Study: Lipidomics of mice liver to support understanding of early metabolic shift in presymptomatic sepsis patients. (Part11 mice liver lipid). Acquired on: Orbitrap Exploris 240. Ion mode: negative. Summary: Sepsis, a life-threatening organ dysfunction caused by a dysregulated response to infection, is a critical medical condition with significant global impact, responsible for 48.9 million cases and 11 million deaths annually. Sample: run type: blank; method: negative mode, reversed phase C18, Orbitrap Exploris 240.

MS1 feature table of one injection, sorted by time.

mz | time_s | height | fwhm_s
780.761 | 548 | 4.9e4 | 23
514.832 | 548 | 4.6e4 | 13
650.803 | 548 | 4.6e4 | 7
590.834 | 548 | 3.9e4 | 33
309.174 | 548 | 3.6e4 | 9
572.791 | 548 | 3.4e4 | 15
293.179 | 548 | 3.3e4 | 15
208.936 | 548 | 3.3e4 | 4
535.288 | 548 | 3.1e4 | 19
557.816 | 548 | 2.9e4 | 13
210.943 | 548 | 2.8e4 | 15
496.103 | 549 | 3.7e4 | 9
227.494 | 549 | 3.3e4 | 26
728.753 | 549 | 3.1e4 | 3
619.787 | 549 | 3.0e4 | 16
543.224 | 549 | 2.7e4 | 27
216.937 | 549 | 4.4e4 | 18
571.852 | 549 | 3.9e4 | 9
346.881 | 549 | 3.7e4 | 14
427.858 | 549 | 3.1e4 | 84
440.909 | 549 | 3.0e4 | 57
842.794 | 549 | 3.0e4 | 6
348.984 | 549 | 2.9e4 | 10
311.875 | 549 | 2.5e4 | 7
608.330 | 550 | 4.8e4 | 16
465.247 | 550 | 4.1e4 | 19
640.779 | 550 | 2.5e4 | 4
379.921 | 550 | 2.4e4 | 9
312.172 | 551 | 5.2e4 | 7
216.781 | 551 | 5.1e4 | 18
212.929 | 551 | 4.9e4 | 17
690.843 | 551 | 3.8e4 | 20
562.817 | 551 | 3.3e4 | 43
310.859 | 551 | 3.2e4 | 41
598.854 | 551 | 3.0e4 | 16
503.140 | 551 | 2.9e4 | 8
347.020 | 551 | 2.7e4 | 9
326.904 | 551 | 2.6e4 | 29
266.952 | 551 | 2.5e4 | 10
446.102 | 551 | 2.5e4 | 8
501.859 | 551 | 2.6e4 | 9
299.919 | 551 | 2.6e4 | 19
910.717 | 552 | 3.0e4 | 11
310.905 | 552 | 2.9e4 | 26
826.751 | 552 | 2.4e4 | 8
355.158 | 553 | 2.4e4 | 4
504.803 | 553 | 2.7e4 | 5
656.807 | 554 | 3.2e4 | 5
628.873 | 554 | 2.7e4 | 5
655.822 | 555 | 3.3e4 | 16
519.850 | 555 | 3.1e4 | 8
630.805 | 555 | 3.0e4 | 17
706.759 | 555 | 3.4e4 | 26
436.816 | 555 | 3.3e4 | 17
358.860 | 555 | 2.7e4 | 11
216.846 | 555 | 2.4e4 | 11
227.894 | 557 | 4.7e4 | 3
275.824 | 558 | 2.5e4 | 12
687.772 | 559 | 2.5e4 | 9
844.732 | 559 | 2.4e4 | 7
306.858 | 559 | 3.2e4 | 110
508.816 | 561 | 4.0e4 | 51
702.808 | 561 | 3.5e4 | 9
230.766 | 561 | 2.6e4 | 17
238.871 | 562 | 5.2e4 | 17
618.784 | 562 | 3.3e4 | 9
690.777 | 563 | 3.4e4 | 7
676.799 | 563 | 2.8e4 | 9
265.889 | 563 | 2.7e4 | 7
227.493 | 563 | 2.6e4 | 26
716.778 | 563 | 3.6e4 | 14
571.851 | 563 | 3.0e4 | 6
366.911 | 563 | 2.9e4 | 9
258.952 | 563 | 2.6e4 | 11
301.863 | 563 | 2.5e4 | 10
544.840 | 563 | 2.5e4 | 13
317.892 | 564 | 2.6e4 | 16
562.817 | 565 | 3.9e4 | 46
208.936 | 565 | 2.7e4 | 19
832.767 | 565 | 2.8e4 | 7
752.814 | 565 | 2.5e4 | 7
842.795 | 566 | 2.9e4 | 13
391.031 | 566 | 2.5e4 | 9
441.892 | 566 | 4.3e4 | 31
758.766 | 566 | 2.9e4 | 13
374.846 | 566 | 2.6e4 | 19
280.825 | 566 | 2.6e4 | 19
306.909 | 567 | 2.9e4 | 19
440.828 | 568 | 2.8e4 | 22
216.937 | 569 | 3.4e4 | 21
234.761 | 570 | 2.9e4 | 23
336.931 | 570 | 2.7e4 | 18
624.793 | 570 | 3.3e4 | 16
361.889 | 570 | 3.1e4 | 26
379.156 | 570 | 2.8e4 | 7
299.919 | 570 | 2.6e4 | 11
227.796 | 571 | 4.3e4 | 7
205.988 | 571 | 3.3e4 | 6
344.885 | 571 | 3.3e4 | 25
222.811 | 571 | 3.0e4 | 15
312.857 | 571 | 2.7e4 | 18
424.844 | 572 | 3.0e4 | 15
568.832 | 572 | 4.1e4 | 31
227.496 | 572 | 2.6e4 | 21
232.922 | 572 | 2.6e4 | 11
496.103 | 572 | 2.5e4 | 4
645.794 | 572 | 2.5e4 | 16
252.927 | 573 | 4.2e4 | 19
728.812 | 575 | 3.5e4 | 33
202.073 | 575 | 2.4e4 | 11
217.850 | 576 | 3.3e4 | 11
503.140 | 577 | 3.0e4 | 22
826.753 | 577 | 2.7e4 | 16
519.850 | 577 | 2.5e4 | 8
322.845 | 577 | 2.5e4 | 29
420.842 | 577 | 2.5e4 | 5
243.947 | 577 | 2.8e4 | 78
232.764 | 578 | 4.4e4 | 17
690.779 | 578 | 3.4e4 | 12
692.780 | 578 | 2.8e4 | 23
462.879 | 579 | 4.3e4 | 31
362.934 | 579 | 3.9e4 | 17
702.809 | 579 | 3.2e4 | 17
639.838 | 579 | 3.1e4 | 6
526.848 | 579 | 2.9e4 | 27
424.843 | 580 | 3.4e4 | 34
832.767 | 580 | 2.7e4 | 10
310.905 | 580 | 2.7e4 | 9
465.247 | 581 | 3.3e4 | 11
366.911 | 582 | 2.5e4 | 31
272.959 | 582 | 4.6e4 | 13
336.931 | 582 | 2.9e4 | 7
619.785 | 582 | 2.6e4 | 5
248.849 | 582 | 2.5e4 | 6
509.880 | 583 | 2.7e4 | 8
202.073 | 583 | 2.6e4 | 5
457.879 | 584 | 4.7e4 | 15
848.747 | 584 | 3.2e4 | 9
301.863 | 584 | 3.1e4 | 7
391.031 | 584 | 2.7e4 | 10
842.795 | 584 | 2.7e4 | 19
442.834 | 584 | 2.5e4 | 7
358.860 | 584 | 2.6e4 | 29
452.844 | 584 | 2.4e4 | 9
230.766 | 585 | 3.1e4 | 12
260.983 | 585 | 3.1e4 | 37
227.496 | 585 | 2.7e4 | 7
324.882 | 585 | 2.6e4 | 12
556.807 | 585 | 2.5e4 | 7
414.882 | 585 | 2.4e4 | 6
374.846 | 586 | 3.1e4 | 27
297.004 | 586 | 2.8e4 | 11
284.950 | 586 | 2.5e4 | 11
519.849 | 587 | 3.3e4 | 19
718.786 | 587 | 3.2e4 | 33
630.804 | 587 | 3.0e4 | 28
690.843 | 588 | 3.1e4 | 35
593.853 | 588 | 2.4e4 | 11
790.783 | 588 | 3.3e4 | 23
351.941 | 588 | 2.9e4 | 11
784.765 | 588 | 2.6e4 | 5
894.735 | 588 | 2.4e4 | 10
504.804 | 589 | 2.6e4 | 21
265.850 | 590 | 4.5e4 | 16
227.795 | 590 | 4.0e4 | 5
271.921 | 590 | 3.2e4 | 7
273.827 | 590 | 3.2e4 | 11
433.871 | 590 | 3.1e4 | 8
616.224 | 590 | 3.0e4 | 10
758.766 | 590 | 3.3e4 | 14
608.811 | 591 | 2.6e4 | 10
311.875 | 591 | 2.6e4 | 33
318.852 | 592 | 2.7e4 | 27
618.783 | 592 | 2.6e4 | 27
476.851 | 593 | 2.6e4 | 5
306.909 | 594 | 2.5e4 | 14
774.746 | 595 | 4.2e4 | 30
702.810 | 595 | 3.8e4 | 11
473.851 | 595 | 3.2e4 | 6
220.845 | 595 | 2.7e4 | 17
842.794 | 595 | 2.7e4 | 6
232.922 | 595 | 2.7e4 | 13
572.850 | 596 | 3.6e4 | 23
253.960 | 596 | 2.9e4 | 7
463.896 | 596 | 2.5e4 | 12
706.758 | 597 | 3.5e4 | 24
391.887 | 597 | 2.8e4 | 22
622.790 | 597 | 2.7e4 | 8
427.859 | 597 | 2.5e4 | 14
728.812 | 598 | 2.9e4 | 26
258.952 | 598 | 2.6e4 | 63
684.826 | 598 | 3.7e4 | 11
496.103 | 598 | 2.7e4 | 21
500.845 | 599 | 3.2e4 | 48
248.849 | 599 | 2.8e4 | 17
556.809 | 599 | 2.7e4 | 9
764.781 | 600 | 3.9e4 | 21
388.874 | 600 | 3.1e4 | 10
476.851 | 600 | 2.7e4 | 8
826.751 | 600 | 2.5e4 | 11
